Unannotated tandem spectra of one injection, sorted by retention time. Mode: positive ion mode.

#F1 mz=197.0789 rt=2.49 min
# m/z (Th),Rel. Int.
69.0339,5
81.0701,5
85.0285,11
85.0649,5
93.0700,7
95.0492,11
95.0856,5
97.0649,6
99.0441,4
105.0700,4
107.0855,4
109.0649,7
109.1015,5
119.0859,5
121.1013,5
123.0806,7
127.0755,5
133.1013,5
135.0806,5
136.0760,5
137.0602,6
137.0964,11
139.0759,6
141.0549,7
151.0390,5
151.0756,8
151.1119,6
152.1073,8
153.0913,6
156.1019,5
158.0031,4
179.0703,6
179.1071,7
180.1023,8
182.0576,5
197.0789,100

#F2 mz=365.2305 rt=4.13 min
# m/z (Th),Rel. Int.
57.0703,6
67.0546,10
71.0495,7
72.0810,11
81.0700,8
91.0543,8
95.0855,15
97.0649,7
99.0441,14
101.0598,6
105.0701,12
107.0494,6
107.0855,6
109.0649,7
109.1014,14
111.0441,6
111.0806,10
119.0857,8
121.1015,6
123.0806,7
135.0807,9
155.1069,8
160.0758,7
161.1330,7
177.0910,8
179.1067,7
279.9906,7
297.0317,8
303.1938,10
325.0269,7
331.1897,6
347.1843,11
349.1656,6
349.1999,11
353.8907,6
365.2298,100

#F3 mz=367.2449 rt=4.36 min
# m/z (Th),Rel. Int.
69.0703,7
71.0860,4
81.0701,4
83.0857,4
85.0650,4
93.0702,7
95.0858,5
97.0651,7
107.0859,7
109.1014,5
111.1174,4
119.0859,5
121.1017,5
123.0808,5
125.0969,5
127.0760,4
131.0860,4
133.1015,4
135.0809,3
147.8535,3
165.8974,3
173.1332,4
180.9904,7
193.1225,3
195.1023,4
209.1171,3
215.1286,4
247.9971,3
253.2440,4
267.1595,11
281.0028,3
315.1957,4
333.2072,5
349.1998,5
351.2158,5
367.2456,100

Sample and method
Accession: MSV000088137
